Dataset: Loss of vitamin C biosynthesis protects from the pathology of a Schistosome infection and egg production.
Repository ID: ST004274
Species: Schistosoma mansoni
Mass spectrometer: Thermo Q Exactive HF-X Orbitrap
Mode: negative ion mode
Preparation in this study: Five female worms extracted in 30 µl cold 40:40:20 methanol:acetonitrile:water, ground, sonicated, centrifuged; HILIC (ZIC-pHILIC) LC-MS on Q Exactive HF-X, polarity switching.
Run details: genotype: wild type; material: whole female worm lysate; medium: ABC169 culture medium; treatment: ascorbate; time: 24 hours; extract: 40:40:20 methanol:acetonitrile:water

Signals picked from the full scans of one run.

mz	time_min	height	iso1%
255.230	9.90	1.9e5	-
134.047	9.92	1.6e6	6
294.484	9.92	8.5e5	-
261.073	9.92	3.1e5	-
137.940	9.92	2.7e5	-
625.187	9.92	2.6e5	-
781.459	9.92	1.3e5	81
447.992	9.92	1.1e5	-
800.437	9.92	9.9e4	-
311.469	9.94	9.6e5	25
252.491	9.94	9.3e5	-
291.084	9.94	5.5e5	-
625.936	9.94	3.6e5	-
375.116	9.94	3.1e5	-
505.778	9.94	2.4e5	-
243.062	9.94	2.3e5	-
528.458	9.94	2.1e5	45
264.976	9.94	1.7e5	-
159.015	9.94	1.6e5	-
547.945	9.94	1.3e5	-
201.026	9.95	2.4e6	5
114.056	9.95	2.2e6	-
527.958	9.95	2.2e6	26
516.973	9.95	1.7e6	44
527.970	9.95	1.6e6	10
543.945	9.95	7.3e5	14
392.904	9.95	6.1e5	16
301.475	9.95	4.3e5	-
202.026	9.95	3.4e5	-
565.955	9.95	2.9e5	-
506.202	9.95	2.6e5	-
535.950	9.95	2.0e5	64
90.971	9.95	1.9e5	-
513.974	9.95	1.7e5	-
545.968	9.95	1.5e5	-
583.966	9.95	1.3e5	-
565.914	9.95	1.2e5	-
1034.954	9.95	1.2e5	-
792.450	9.95	1.1e5	59
281.464	9.95	1.0e5	-
